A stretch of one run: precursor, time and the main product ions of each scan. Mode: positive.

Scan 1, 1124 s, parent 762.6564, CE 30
M/Z,relative abundance (%)
60.0816,1.1
86.0969,4.8
124.9997,1.9
184.0730,100.0
185.0764,8.9
186.0775,1.8
252.2681,2.3
264.2679,21.9
282.2785,2.1

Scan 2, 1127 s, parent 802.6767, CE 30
M/Z,relative abundance (%)
60.0815,1.2
86.0969,5.2
104.1071,1.1
124.9997,1.8
184.0730,100.0
185.0764,13.0
186.0771,2.9

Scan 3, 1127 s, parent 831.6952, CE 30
M/Z,relative abundance (%)
86.0969,5.1
95.0859,1.0
104.1072,1.1
124.9997,2.0
184.0730,100.0
185.0764,5.7
353.1867,2.7
650.5831,1.4

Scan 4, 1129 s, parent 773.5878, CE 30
M/Z,relative abundance (%)
60.0816,1.1
86.0969,4.6
104.1072,1.2
124.9998,1.7
184.0730,100.0
185.0764,3.8

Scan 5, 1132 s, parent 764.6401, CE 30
M/Z,relative abundance (%)
57.0707,2.3
67.0550,2.0
79.0548,1.5
81.0704,2.6
83.0860,1.6
86.0969,4.7
95.0860,2.9
97.1014,1.6
100.1124,3.6
102.1280,1.8
109.1013,2.5
184.0731,99.2
185.0766,9.4
186.0773,1.6
236.2367,7.3
250.2524,11.0
251.2558,1.7
252.2679,4.4
262.2524,100.0
263.2558,16.7
264.2680,34.5
265.2714,6.0
280.2630,9.1
281.2659,1.5
282.2787,3.4
340.3573,2.3
586.5908,2.4
587.5933,1.6

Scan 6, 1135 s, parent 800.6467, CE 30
M/Z,relative abundance (%)
86.0969,4.8
104.1073,1.2
124.9997,1.6
184.0731,100.0
185.0765,5.7

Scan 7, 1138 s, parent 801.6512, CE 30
M/Z,relative abundance (%)
60.0815,1.0
86.0968,5.2
104.1072,1.2
124.9997,1.8
184.0730,100.0
185.0764,7.4

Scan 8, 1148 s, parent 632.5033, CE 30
M/Z,relative abundance (%)
57.0707,10.8
71.0861,2.0
81.0704,2.6
82.0656,2.0
83.0861,2.6
95.0859,3.6
97.1015,2.1
109.1014,1.8
121.1012,2.2
135.1167,2.1
165.0910,2.4
227.1427,7.1
252.2680,11.5
253.2714,3.5
262.2523,4.3
263.2556,4.6
264.2681,100.0
265.2715,37.3
266.2740,3.6
279.1012,5.3
282.1972,8.4
282.2787,16.4
283.2049,27.1
283.2820,5.6
284.2080,5.7
335.1636,4.1
338.2601,4.3
339.2672,4.8

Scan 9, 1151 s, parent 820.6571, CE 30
M/Z,relative abundance (%)
86.0969,4.8
104.1071,1.1
124.9997,1.7
184.0731,100.0
185.0765,6.8
186.0773,1.5
264.2680,1.7

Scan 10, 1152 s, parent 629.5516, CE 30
M/Z,relative abundance (%)
57.0707,2.6
60.0452,2.2
67.0550,2.8
69.0706,2.5
71.0862,1.4
81.0704,4.1
82.0657,2.0
83.0860,2.4
93.0703,1.4
95.0859,4.9
97.1015,2.3
107.0857,1.4
109.1013,3.0
121.1014,2.2
123.1168,1.5
135.1167,2.1
250.2524,11.0
251.2558,2.8
252.2681,12.6
253.2714,1.2
262.2524,93.5
263.2558,21.9
264.2680,100.0
265.2715,8.2
280.2628,15.0
281.2664,2.8
282.2787,15.0
283.2822,1.8

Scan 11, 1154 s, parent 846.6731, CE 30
M/Z,relative abundance (%)
60.0816,1.3
86.0969,5.2
95.0859,1.3
97.1015,1.1
104.1073,1.1
124.9997,1.8
184.0730,100.0
185.0764,4.7
661.6116,1.4

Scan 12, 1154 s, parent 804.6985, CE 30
M/Z,relative abundance (%)
60.0816,1.3
86.0969,5.6
104.1072,1.3
124.9997,2.1
184.0730,100.0
185.0764,15.4
186.0773,4.3

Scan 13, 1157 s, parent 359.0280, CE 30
M/Z,relative abundance (%)
57.0706,1.4
73.0474,13.0
74.0469,1.8
75.0442,2.5
91.0577,100.0
92.0573,11.3
92.0610,6.6
93.0545,20.3
95.0859,1.4
109.0681,3.2
270.9742,2.8
271.9747,1.2
285.0088,5.7
286.0087,5.6
287.0057,24.2
288.0057,8.7
289.0020,2.7
303.0188,1.2
304.0193,1.5
305.0161,5.7
306.0164,1.8
324.9850,1.5
341.0159,1.9
342.9963,7.5
343.9967,2.7
344.9758,2.1
357.0662,7.0
359.0275,51.5

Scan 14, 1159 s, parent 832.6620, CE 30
M/Z,relative abundance (%)
60.0452,1.2
67.0549,1.5
69.0704,1.1
71.0861,1.6
79.0547,1.4
81.0704,2.0
85.1016,1.2
86.0969,3.8
91.0544,1.1
93.0702,1.8
95.0858,2.8
97.1016,1.2
104.1071,1.3
107.0856,0.9
109.1012,1.1
119.0854,1.0
121.1011,1.0
123.1166,0.9
124.9998,1.4
184.0730,64.3
185.0764,5.4
186.0773,1.8
350.3776,1.7
385.2730,2.7
386.2768,0.9
448.3537,1.4
652.6006,1.1
832.6621,100.0

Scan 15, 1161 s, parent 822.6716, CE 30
M/Z,relative abundance (%)
86.0969,5.2
104.1072,1.2
124.9997,1.6
146.9816,1.3
184.0730,100.0
185.0764,4.5
264.2680,2.4
640.5990,2.3
820.6619,5.6
822.6686,2.5

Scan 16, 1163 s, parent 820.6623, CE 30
M/Z,relative abundance (%)
60.0816,1.1
86.0969,5.6
104.1072,1.3
124.9998,1.8
184.0731,100.0
185.0765,12.3
186.0773,9.7
187.0805,1.7
820.6623,19.4

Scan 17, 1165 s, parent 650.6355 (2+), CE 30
M/Z,relative abundance (%)
95.0859,1.7
121.1012,1.3
252.2681,11.3
253.2715,4.8
264.2680,100.0
265.2713,41.8
266.2746,4.2
282.2785,15.7
283.2819,6.5

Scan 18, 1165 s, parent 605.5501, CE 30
M/Z,relative abundance (%)
55.0551,1.1
57.0707,3.9
60.0452,1.0
67.0549,1.7
69.0706,2.8
71.0862,3.1
81.0704,3.4
82.0657,1.2
83.0860,3.6
85.1016,2.4
93.0702,1.4
95.0859,4.9
97.1015,2.8
107.0856,1.2
109.1013,2.8
111.1171,1.7
121.1012,1.8
123.1167,1.0
135.1168,1.1
252.2680,11.6
253.2714,2.6
264.2679,100.0
265.2714,22.4
266.2857,2.5
268.2992,2.8
282.2784,15.9
283.2817,3.6
340.3565,2.2

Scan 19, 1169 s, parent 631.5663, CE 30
M/Z,relative abundance (%)
56.0503,1.1
57.0707,1.3
60.0452,1.3
69.0706,1.2
81.0704,1.7
82.0656,1.3
83.0860,1.5
95.0859,1.6
97.1015,1.5
109.1014,1.1
121.1012,1.4
252.2681,12.9
253.2715,2.5
264.2679,100.0
265.2714,21.6
266.2860,2.6
282.2785,14.7
283.2819,3.4

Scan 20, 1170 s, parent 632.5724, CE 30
M/Z,relative abundance (%)
56.0502,1.4
57.0707,1.4
60.0451,1.0
67.0549,1.5
69.0706,2.0
81.0703,1.8
82.0656,1.9
83.0861,1.7
95.0860,2.9
97.1016,1.7
109.1013,1.4
121.1012,1.4
252.2678,11.3
253.2715,3.6
262.2522,1.1
264.2679,100.0
265.2714,35.8
266.2737,2.6
266.2840,3.7
267.2866,1.1
282.2785,14.5
283.2818,5.4

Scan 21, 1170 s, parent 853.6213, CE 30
M/Z,relative abundance (%)
60.0816,1.4
71.0862,1.4
83.0495,1.2
86.0969,6.3
104.1071,1.8
124.9997,1.3
162.9555,2.3
184.0730,100.0
185.0764,3.2
665.4669,1.7
797.5591,10.0
798.5630,4.6
851.6734,1.0
853.6215,5.1

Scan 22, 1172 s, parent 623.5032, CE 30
M/Z,relative abundance (%)
57.0707,2.2
60.0452,3.2
71.0862,2.1
81.0703,2.8
95.0859,2.4
97.1014,1.6
102.0916,1.7
109.1013,2.1
121.1011,1.5
123.1168,3.7
202.1069,2.4
236.2366,10.0
237.2402,2.1
250.2524,1.5
252.2679,12.4
253.2715,2.1
254.2468,1.6
264.2679,100.0
265.2713,22.9
266.2859,2.5
282.2784,14.9
283.2623,2.3
283.2817,3.6
284.2950,3.6
340.3203,9.6
340.3557,3.9
341.3234,1.8
606.6170,6.0

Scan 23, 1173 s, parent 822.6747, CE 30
M/Z,relative abundance (%)
60.0817,1.3
69.0705,1.2
71.0862,1.5
81.0704,1.4
83.0861,1.4
85.1016,1.2
86.0969,5.2
95.0859,1.5
97.1014,1.0
105.0701,2.9
109.1013,1.2
123.1168,1.6
124.9999,1.5
184.0730,100.0
185.0764,5.5
186.0772,1.3
252.2682,2.8
264.2679,26.4
265.2714,9.2
282.2785,3.0
292.2992,2.8
293.3026,1.0

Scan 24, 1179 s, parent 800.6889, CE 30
M/Z,relative abundance (%)
60.0816,1.1
86.0969,4.2
95.0860,1.1
104.1073,1.3
109.1015,1.1
124.9998,1.6
184.0731,100.0
185.0765,4.1

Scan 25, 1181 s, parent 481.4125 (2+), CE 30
M/Z,relative abundance (%)
69.0706,2.1
71.0862,2.8
81.0704,9.4
83.0860,2.6
84.0813,4.8
85.1017,2.3
95.0858,4.0
97.1015,1.8
102.0916,10.3
109.1013,1.7
123.1168,40.2
124.1201,4.3
140.1432,2.8
283.2626,45.0
284.1852,1.9
284.2660,8.9
300.2892,3.2
340.3203,100.0
341.3237,25.2
342.3267,2.9
353.2917,2.1
366.3360,4.2
481.4117,4.8
540.4250,21.6
541.4283,9.2
542.4318,1.7
662.5344,2.1
679.5609,3.5

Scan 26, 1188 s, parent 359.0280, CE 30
M/Z,relative abundance (%)
57.0707,1.9
73.0474,12.8
75.0442,2.5
81.0704,2.2
91.0578,100.0
92.0574,11.4
92.0611,7.9
93.0370,2.4
93.0546,18.4
95.0859,1.9
107.0493,4.3
109.0682,3.2
109.1014,1.8
270.9740,4.0
285.0089,4.4
286.0086,5.1
287.0057,21.9
288.0055,6.2
289.0024,3.0
304.0199,1.7
305.0164,5.5
306.0178,2.3
341.0166,1.7
342.9964,7.1
343.9970,1.6
344.9764,2.0
357.0663,6.6
359.0278,54.2

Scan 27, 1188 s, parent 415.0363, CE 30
M/Z,relative abundance (%)
73.0474,12.4
79.0216,1.6
81.0007,1.1
91.0578,100.0
92.0573,4.6
92.0610,2.9
93.0370,2.3
93.0546,1.2
109.0681,2.9
167.0551,1.2
326.9636,3.4
344.9755,60.5
345.9758,18.9
346.9726,5.2
362.9860,1.5
399.0045,1.2
415.0356,8.1

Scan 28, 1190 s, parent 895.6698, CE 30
M/Z,relative abundance (%)
69.0706,3.7
71.0862,2.8
81.0705,1.0
83.0497,10.7
83.0861,2.7
85.1017,1.3
86.0970,2.9
95.0860,3.0
97.1016,3.3
105.0701,2.5
107.0858,1.1
109.1015,3.2
111.1171,1.1
115.0757,1.4
123.1170,2.8
147.1169,1.4
184.0731,10.3
369.1821,1.0
707.5126,11.9
708.5187,4.5
783.5478,4.5
837.5965,1.2
838.5930,1.1
839.6064,100.0
839.6904,1.4
840.6104,54.6
841.6135,2.6
895.6689,55.2

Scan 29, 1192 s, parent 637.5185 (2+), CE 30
M/Z,relative abundance (%)
95.0859,10.7
97.1015,7.5
102.0915,19.1
109.1013,7.2
123.1168,50.1
124.1201,5.4
202.1070,39.7
264.2680,13.0
265.2714,17.0
266.2741,6.8
266.2842,6.0
267.2883,6.9
283.2626,22.3
284.1850,11.3
311.2937,18.9
312.2972,5.3
340.3203,100.0
341.3238,23.2
368.3515,97.9
369.3549,27.6
402.2113,6.9
525.1794,6.4
581.2418,10.4
617.6415,5.4
823.6028,8.6
824.6058,6.1
851.6334,9.0
852.6393,5.7

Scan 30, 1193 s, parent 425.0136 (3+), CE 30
M/Z,relative abundance (%)
89.0601,7.1
95.0858,10.2
102.0915,17.9
123.1168,100.0
124.1201,11.8
140.1431,16.3
145.0493,8.4
184.1330,25.7
202.1070,57.0
260.0826,19.4
283.2625,48.0
284.2657,8.8
301.1217,7.3
311.2938,42.7
312.2527,31.2
312.2967,9.9
312.7543,13.4
316.1451,15.2
324.2162,12.2
326.2683,33.9
326.7698,13.7
340.3203,81.3
341.2427,14.1
341.3235,21.5
368.3515,84.3
369.3549,21.8
540.4250,15.4
568.4564,16.7

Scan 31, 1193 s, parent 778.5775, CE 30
M/Z,relative abundance (%)
57.0706,19.9
69.0705,2.0
71.0862,3.0
95.0857,1.8
123.1167,4.0
165.0906,3.3
184.0733,2.3
259.0744,4.8
260.0819,3.8
315.1371,11.7
316.1444,12.8
317.1522,3.5
340.3191,2.6
368.3513,2.0
369.1111,56.0
370.1143,11.9
371.1993,5.1
372.2071,9.9
373.2134,4.1
425.1736,100.0
426.1768,27.6
427.2621,2.1
428.2698,10.0
429.2735,3.3
481.2365,8.2
482.2384,2.1
484.3321,7.0
485.3364,2.5

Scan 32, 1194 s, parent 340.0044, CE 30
M/Z,relative abundance (%)
56.0503,4.7
57.0343,1.1
57.0581,4.8
57.0707,2.8
68.9954,4.0
69.0706,2.2
71.0862,2.4
73.0474,14.2
81.0704,1.7
83.0861,2.5
85.1016,1.4
91.0578,100.0
92.0573,1.5
93.0370,2.2
95.0859,2.7
97.1014,2.1
109.0681,2.6
109.1013,1.6
130.9913,4.6
276.0422,2.3
299.0611,6.3
324.9852,5.1
340.0043,2.4

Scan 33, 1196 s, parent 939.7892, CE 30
M/Z,relative abundance (%)
69.0705,1.1
81.0704,1.1
86.0969,6.9
104.1073,1.2
124.9999,2.0
184.0731,100.0
185.0763,4.0
280.2632,1.4
282.2785,2.7
308.2942,1.1
369.1823,1.7

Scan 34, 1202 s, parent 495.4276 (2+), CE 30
M/Z,relative abundance (%)
69.0706,4.4
71.0862,8.5
81.0704,23.0
83.0860,5.7
84.0813,9.0
85.1017,7.1
95.0859,11.0
97.1016,4.5
102.0916,21.7
109.1013,5.8
123.1169,81.7
124.1201,7.4
140.1433,5.2
184.0731,4.4
283.2626,43.1
284.2660,9.1
311.2937,38.9
312.2974,9.6
340.3203,99.9
341.3238,25.4
366.3362,5.0
368.3516,100.0
369.3549,27.1
495.4272,10.0
540.4255,23.4
541.4285,9.7
568.4563,22.2
569.4601,8.2

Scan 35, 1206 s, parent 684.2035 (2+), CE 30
M/Z,relative abundance (%)
95.0859,32.7
97.1015,19.7
105.0700,14.4
109.1014,32.7
111.1170,17.8
121.1014,8.3
123.1169,30.7
125.1325,11.9
135.1167,10.1
137.1325,11.4
151.1480,10.6
167.0553,27.0
225.0425,22.7
239.0945,39.6
285.0094,14.5
299.0613,17.8
355.0695,27.4
356.0703,8.3
359.0279,100.0
360.0283,23.5
369.3510,9.8
384.3255,54.7
386.3410,66.6
401.3516,12.6
418.9948,8.2
429.0880,19.4
571.4282,9.9
615.5829,10.5

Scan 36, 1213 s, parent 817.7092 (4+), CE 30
M/Z,relative abundance (%)
237.2210,14.0
261.2209,14.7
263.2368,11.9
299.0616,10.1
311.2574,18.3
493.4247,18.2
494.4274,10.5
517.4251,64.0
518.4283,25.3
519.4403,99.9
520.4441,46.4
521.4561,69.2
522.4595,29.0
543.4406,11.3
545.4563,100.0
546.4595,48.9
547.4700,33.3
548.4752,16.1
549.4839,10.3
571.4719,36.2
572.4754,15.8
573.4869,67.4
574.4911,29.4
575.5010,18.1
599.5029,30.1
600.5067,20.6
601.5186,46.4
602.5220,21.6

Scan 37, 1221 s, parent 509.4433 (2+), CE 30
M/Z,relative abundance (%)
71.0862,4.2
81.0704,11.5
83.0860,2.2
84.0812,4.8
85.1016,3.7
95.0859,5.5
97.1015,2.7
102.0916,11.4
109.1013,4.3
123.1168,41.9
124.1201,4.7
140.1431,2.7
149.1323,2.4
197.0805,21.6
311.2937,41.8
312.2971,9.9
328.3203,3.5
367.3073,2.3
368.3515,100.0
369.3549,28.1
370.3575,4.1
394.3671,4.5
509.4446,2.9
568.4561,22.9
569.4596,9.6
570.4615,2.2
690.5657,2.6
707.5910,2.5

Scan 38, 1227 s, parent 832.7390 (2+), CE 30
M/Z,relative abundance (%)
121.1012,23.1
123.1168,20.4
135.1167,24.1
137.1323,12.7
149.1323,11.6
167.0552,29.4
225.0425,17.0
237.2209,19.8
239.0945,46.4
251.2364,10.9
285.0092,21.0
299.0612,65.6
300.0615,12.4
344.9759,11.0
355.0693,73.6
356.0699,20.9
359.0278,32.6
415.0361,14.1
533.4559,34.2
534.4594,14.0
535.4712,37.1
536.4747,14.1
547.4714,55.0
548.4748,21.6
561.4870,100.0
562.4904,38.5
573.4871,15.0
575.5030,10.1

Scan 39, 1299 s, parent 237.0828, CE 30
M/Z,relative abundance (%)
57.0707,3.4
69.0706,2.5
81.0704,1.2
83.0860,1.9
95.0860,2.4
109.1014,3.2
116.9681,100.0
117.9714,3.8
118.1227,1.8
118.9838,1.5
121.1012,1.6
123.0805,1.0
123.1168,1.2
131.0854,1.1
134.9784,9.3
137.0959,2.7
152.9889,12.2
177.1272,1.4
179.1063,4.1
195.0358,84.6
196.0391,5.2
219.2107,1.4
235.1688,6.5
237.0816,1.9

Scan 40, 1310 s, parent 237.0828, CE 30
M/Z,relative abundance (%)
57.0707,2.8
69.0706,1.6
81.0704,1.3
83.0860,1.3
93.0703,1.1
95.0857,1.9
107.0857,1.4
109.1014,2.0
116.9680,100.0
117.9714,3.3
118.1227,1.4
118.9837,1.2
121.1012,1.2
123.0804,1.4
123.1168,1.5
131.0854,1.4
134.9784,9.1
135.1168,1.0
137.0960,2.4
152.9889,10.5
159.0148,1.1
177.1271,1.3
179.1064,3.7
195.0358,85.8
196.0391,6.3
235.1688,6.7
237.0818,2.0

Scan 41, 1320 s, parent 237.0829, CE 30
M/Z,relative abundance (%)
57.0707,2.5
69.0706,1.6
81.0705,1.4
83.0861,1.7
95.0859,2.2
107.0857,1.1
109.1014,1.7
116.9681,100.0
117.9714,3.1
118.1227,1.2
118.9838,1.2
134.9784,8.2
137.0958,1.9
152.9889,9.6
177.1271,1.2
179.1064,3.4
195.0358,79.2
196.0392,5.7
235.1691,4.2
237.0821,2.2

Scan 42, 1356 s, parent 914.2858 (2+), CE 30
M/Z,relative abundance (%)
149.0443,6.0
167.0553,61.1
221.0841,9.3
225.0427,58.8
226.0429,12.2
227.0217,3.0
239.0946,100.0
240.0946,18.6
241.0910,10.0
285.0093,5.3
286.0101,2.9
295.1027,5.6
299.0614,65.9
300.0616,12.6
301.0595,4.8
303.0199,4.3
355.0697,45.9
356.0702,14.6
357.0690,3.1
359.0279,36.9
360.0286,10.6
361.0248,4.1
429.0888,9.3
490.4323,3.1
737.1930,3.1
949.2126,2.8
1345.1011,4.5
1566.6298,3.6

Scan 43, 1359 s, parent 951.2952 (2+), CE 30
M/Z,relative abundance (%)
149.0445,7.2
167.0553,50.2
221.0841,7.7
225.0427,66.1
226.0434,9.4
227.0218,6.8
227.0393,7.7
239.0946,100.0
240.0952,12.4
241.0917,8.4
285.0090,14.3
286.0114,2.5
295.1029,3.5
299.0612,64.5
300.0608,15.5
301.0590,8.7
303.0201,2.5
355.0695,41.7
356.0707,11.1
357.0669,6.3
359.0282,31.4
360.0282,11.4
361.0246,4.1
386.3420,3.1
415.0359,2.6
429.0894,4.0
1310.2589,2.6
1678.9988,2.5

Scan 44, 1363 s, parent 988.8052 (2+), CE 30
M/Z,relative abundance (%)
149.0446,7.4
167.0554,50.8
168.0547,5.0
169.0519,4.7
221.0836,5.0
223.0635,2.4
225.0426,69.1
226.0428,10.2
227.0215,8.7
227.0393,8.8
239.0946,100.0
240.0946,20.0
241.0909,9.1
285.0092,10.6
295.1028,5.2
299.0614,63.3
300.0613,15.5
301.0582,9.9
303.0201,2.2
313.1132,4.6
355.0695,33.5
356.0698,12.9
357.0660,9.4
359.0281,32.3
360.0288,9.1
361.0265,5.9
373.0801,2.7
429.0881,9.1

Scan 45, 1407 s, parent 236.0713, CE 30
M/Z,relative abundance (%)
57.0707,1.2
116.9680,100.0
117.9714,1.1
118.1227,2.6
118.9837,1.0
134.9783,8.3
152.9889,11.1
179.1064,1.7
195.0358,97.9
196.0390,2.2
234.2214,1.5

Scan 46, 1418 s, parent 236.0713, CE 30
M/Z,relative abundance (%)
57.0707,1.1
116.9680,97.5
118.1227,2.3
134.9784,7.8
152.9889,11.5
179.1064,1.0
195.0357,100.0
196.0390,1.3
234.2208,1.2

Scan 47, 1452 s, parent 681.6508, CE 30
M/Z,relative abundance (%)
52.9188,1.4
100.1123,36.0
105.0703,3.3
189.0822,1.5
246.7975,1.5
364.3562,23.7
365.3599,3.6
381.3829,100.0
382.3863,26.1
384.3260,8.3
643.2537,1.6
645.6271,24.3
646.6300,17.8

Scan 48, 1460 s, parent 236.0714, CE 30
M/Z,relative abundance (%)
116.9681,100.0
118.1228,2.5
118.9838,1.0
134.9784,8.2
152.9889,11.1
179.1066,1.2
193.0200,1.0
195.0358,99.7
196.0389,1.7
234.2211,1.3

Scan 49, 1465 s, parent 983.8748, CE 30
M/Z,relative abundance (%)
105.0697,9.0
117.0699,4.9
122.0963,1.7
131.0851,7.9
145.1009,2.1
159.1167,1.1
187.1484,1.2
201.1636,2.2
277.0836,1.1
286.2163,1.4
355.2989,12.6
356.3019,2.1
367.2987,5.0
384.2994,1.4
384.3253,100.0
384.3508,2.2
385.3287,24.7
401.3518,30.1
402.3550,6.8
665.5936,1.4
935.9322,1.1
967.6203,1.0

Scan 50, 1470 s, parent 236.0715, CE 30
M/Z,relative abundance (%)
116.9681,100.0
118.1227,2.2
134.9785,7.3
152.9889,11.8
179.1064,1.2
195.0358,95.9
196.0393,1.4
234.2210,1.1

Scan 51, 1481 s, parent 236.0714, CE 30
M/Z,relative abundance (%)
116.9680,100.0
118.1227,1.9
134.9783,6.9
152.9888,11.3
179.1064,1.4
195.0357,99.9
196.0390,1.2
234.2210,1.1

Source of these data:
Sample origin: Cricetulus griseus
Acquired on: Thermo Q Exactive Orbitrap
Study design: Lipidomics of Golgi membrane from Chinese hamster ovary cells to detect short acyl chain phosphatidylcholines. The finding suggests how short phosphatidic acid and diacylglycerol could be generated for COPI vesicle fission. Only one run is present, so there is no comparison.
Sample: material: Golgi membrane from CHO cells; extract: acidified chloroform/methanol (1:2); chromatography: Reversed phase; ACQUITY BEH C8 column (2.1 × 100 mm, 1.7 µm); Golgi membrane sample
Dataset: Analysis of short chain phosphatidylcholine (PC) on the Golgi membrane
